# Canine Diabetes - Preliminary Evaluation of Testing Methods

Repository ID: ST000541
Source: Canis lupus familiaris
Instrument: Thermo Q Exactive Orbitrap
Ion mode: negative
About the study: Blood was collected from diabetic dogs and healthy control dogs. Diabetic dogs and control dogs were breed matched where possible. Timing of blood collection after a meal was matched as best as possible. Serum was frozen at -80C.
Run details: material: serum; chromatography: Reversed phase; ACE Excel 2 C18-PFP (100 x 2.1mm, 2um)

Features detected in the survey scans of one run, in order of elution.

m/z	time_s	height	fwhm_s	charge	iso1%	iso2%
199.805	105	1.2e5	9	-	-	-
257.819	105	1.1e5	9	-	-	-
255.822	105	1.1e5	9	-	-	-
115.004	105	1.0e5	13	-	-	-
248.900	105	7.0e4	12	-	-	-
426.874	105	5.6e4	23	-	-	-
258.073	105	3.9e4	3	-	-	-
228.049	105	3.9e4	4	-	-	-
74.024	105	3.2e4	5	-	-	-
299.918	105	5.0e4	32	-	-	-
346.089	108	5.6e4	4	-	-	-
354.061	108	4.4e4	3	-	-	-
87.045	108	3.9e4	4	-	-	-
325.981	108	3.6e4	5	-	-	-
240.012	108	4.1e5	4	1	8	2
278.998	108	2.9e5	4	-	-	-
247.984	108	2.8e5	4	-	-	-
335.049	108	2.7e5	4	-	-	-
257.993	108	2.2e5	5	1	4	-
206.049	108	2.1e5	4	-	-	-
256.094	108	2.1e5	5	1	13	-
279.059	108	1.8e5	4	1	7	-
126.020	108	1.1e5	5	-	-	-
150.017	108	9.8e4	4	-	-	-
168.018	108	9.3e4	4	-	-	-
318.045	108	8.9e4	4	-	-	-
172.025	108	8.0e4	4	-	-	-
345.973	108	7.8e4	4	-	-	-
164.012	108	7.3e4	4	-	-	-
309.954	108	7.0e4	4	-	-	-
226.012	108	6.5e4	5	-	-	-
264.010	108	6.4e4	5	-	-	-
296.979	108	5.4e4	5	-	-	-
187.991	108	5.2e4	4	-	-	-
353.945	108	4.9e4	4	-	-	-
271.950	108	4.7e4	4	-	-	-
189.003	108	4.7e4	4	-	-	-
129.032	108	4.6e4	5	-	-	-
229.021	108	4.2e4	2	-	-	-
340.969	108	3.3e4	3	-	-	-
341.030	108	3.2e4	3	-	-	-
166.013	109	2.7e5	5	-	-	-
185.994	109	1.7e5	5	-	-	-
286.970	109	1.7e5	4	-	-	-
288.877	109	1.3e5	5	-	-	-
301.983	109	1.1e5	5	-	-	-
290.874	109	1.1e5	5	-	-	-
235.008	109	1.1e5	5	-	-	-
89.075	109	9.9e4	6	-	-	-
278.980	109	9.7e4	34	-	-	-
285.011	109	9.1e4	5	-	-	-
165.005	109	7.4e4	4	-	-	-
384.958	109	5.0e4	4	-	-	-
303.022	109	4.8e4	4	-	-	-
292.871	109	4.2e4	4	-	-	-
227.960	109	3.9e4	4	-	-	-
224.980	109	3.5e4	4	-	-	-
231.955	109	3.2e4	15	-	-	-
300.051	110	1.3e5	4	-	-	-
88.899	110	1.0e5	5	-	-	-
248.089	110	5.6e4	4	-	-	-
331.126	110	4.9e4	3	-	-	-
138.020	110	4.5e4	5	-	-	-
260.969	110	3.6e4	15	-	-	-
251.077	110	3.4e4	6	-	-	-
144.030	110	3.4e4	7	-	-	-
292.079	111	4.4e5	4	1	9	-
238.060	111	8.1e4	4	-	-	-
176.056	111	6.5e4	4	-	-	-
198.039	111	5.7e4	5	-	-	-
228.018	111	4.1e4	4	-	-	-
257.819	112	9.9e4	19	-	-	-
259.816	112	4.2e4	18	-	-	-
203.997	112	4.4e4	4	-	-	-
198.077	113	7.5e4	5	-	-	-
114.056	113	7.2e4	5	-	-	-
173.009	113	4.4e4	5	-	-	-
197.040	114	3.6e5	5	-	-	-
302.997	114	1.5e5	5	1	15	-
111.009	114	1.4e5	5	-	-	-
255.822	114	1.0e5	19	-	-	-
310.969	114	7.2e4	5	-	-	-
288.987	114	6.3e4	5	-	-	-
259.007	114	3.6e4	5	-	-	-
219.012	114	3.2e4	5	-	-	-
213.002	115	3.7e4	4	-	-	-
304.914	115	3.4e4	16	-	-	-
198.936	115	1.3e5	61	-	-	-
218.994	116	8.5e4	4	-	-	-
262.984	116	3.8e4	4	-	-	-
89.075	117	9.3e4	6	-	-	-
78.985	117	5.6e4	4	-	-	-
116.035	119	2.3e5	5	-	-	-
183.041	119	1.1e5	4	-	-	-
173.045	119	8.3e4	7	-	-	-
139.051	119	6.4e4	4	-	-	-
181.025	119	3.7e4	3	-	-	-
206.973	119	3.4e4	11	-	-	-
283.025	119	3.6e4	3	-	-	-
156.963	119	3.3e4	27	-	-	-
265.044	119	3.3e4	4	-	-	-
181.037	120	3.4e5	4	1	8	-
98.024	120	1.6e5	9	-	-	-
221.054	120	1.0e5	4	-	-	-
171.008	120	9.2e4	4	-	-	-
136.028	120	6.7e4	4	-	-	-
210.972	120	5.1e4	5	-	-	-
278.940	120	3.9e4	3	-	-	-
271.006	120	3.5e4	3	-	-	-
186.992	121	1.9e5	5	-	-	-
125.022	121	1.9e5	5	-	-	-
203.019	121	1.1e5	4	-	-	-
137.047	121	8.9e4	4	-	-	-
251.077	121	8.2e4	6	-	-	-
271.032	121	6.9e4	4	-	-	-
176.962	121	5.8e4	30	-	-	-
121.030	121	3.9e4	37	-	-	-
114.993	121	3.8e4	5	-	-	-
254.980	121	3.2e4	4	-	-	-
79.956	122	4.8e4	3	-	-	-
73.029	122	3.6e4	8	-	-	-
94.980	122	3.6e4	13	-	-	-
161.009	122	4.7e5	5	1	6	-
115.004	122	1.4e5	6	-	-	-
184.970	122	3.6e4	11	-	-	-
203.983	123	3.7e4	23	-	-	-
258.956	123	3.3e4	9	-	-	-
129.019	124	4.0e5	5	1	7	-
141.003	124	2.4e5	15	1	3	9
206.994	124	8.2e4	14	-	-	-
79.957	124	4.8e4	10	-	-	-
180.900	124	4.2e4	26	-	-	-
173.082	124	3.3e4	4	-	-	-
179.000	125	3.3e4	12	-	-	-
284.918	126	6.1e4	27	-	-	-
140.006	126	3.2e4	13	-	-	-
250.984	126	1.3e5	14	1	5	-
222.969	126	4.3e4	5	-	-	-
147.030	127	4.7e5	5	-	-	-
215.017	127	3.0e5	5	1	6	-
276.988	127	1.7e5	5	-	-	-
229.069	127	1.6e5	4	-	-	-
202.964	127	1.2e5	5	-	-	-
160.999	127	1.2e5	5	-	-	-
193.010	127	8.9e4	5	-	-	-
300.985	127	8.2e4	5	-	-	-
291.040	127	7.8e4	3	-	-	-
239.015	127	6.7e4	5	-	-	-
162.996	127	4.1e4	5	-	-	-
297.009	127	3.4e4	4	-	-	-
215.073	128	4.6e4	4	-	-	-
298.079	128	3.5e4	6	-	-	-
201.021	128	3.4e4	3	-	-	-
392.094	129	1.2e5	4	-	-	-
184.000	129	1.0e5	5	-	-	-
375.068	129	7.4e4	4	-	-	-
354.060	129	7.4e4	4	-	-	-
210.972	129	7.3e4	19	-	-	-
285.073	129	7.2e4	4	-	-	-
360.141	129	5.0e4	3	-	-	-
292.070	129	2.6e5	4	-	-	-
205.035	129	9.7e4	6	-	-	-
294.067	129	7.8e4	4	-	-	-
396.108	129	7.1e4	4	-	-	-
330.094	129	7.1e4	4	-	-	-
370.086	129	6.6e4	3	-	-	-
241.012	129	4.9e4	4	-	-	-
374.084	129	4.4e4	3	-	-	-
288.950	129	3.3e4	7	-	-	-
157.012	130	4.3e4	8	-	-	-
101.007	130	3.7e4	10	-	-	-
240.928	131	1.0e5	27	-	-	-
226.083	131	1.0e5	5	-	-	-
148.944	131	6.7e4	29	-	-	-
164.957	131	5.5e4	27	-	-	-
178.978	131	4.7e4	7	-	-	-
188.056	132	5.0e5	5	1	8	-
272.089	132	2.7e5	5	1	11	-
146.961	132	2.2e5	61	-	-	-
174.077	132	1.9e5	5	-	-	-
262.060	132	1.1e5	4	-	-	-
198.075	132	9.7e4	5	-	-	-
208.917	132	6.4e4	27	-	-	-
216.099	132	6.0e4	4	-	-	-
328.033	132	5.8e4	5	-	-	-
175.959	132	5.2e4	9	-	-	-
255.960	132	5.0e4	5	-	-	-
264.057	132	4.6e4	3	-	-	-
158.082	132	4.4e4	5	-	-	-
282.010	132	4.1e4	5	-	-	-
136.932	132	4.0e4	26	-	-	-
248.960	132	3.7e4	16	-	-	-
304.035	132	3.5e4	5	-	-	-
131.999	132	3.4e4	5	-	-	-
130.087	133	3.2e5	5	-	-	-
133.051	133	2.9e5	4	-	-	-
260.045	133	2.4e5	5	1	10	-
276.017	133	2.0e5	5	1	12	-
274.002	133	7.2e4	5	-	-	-
170.871	133	6.6e4	6	-	-	-
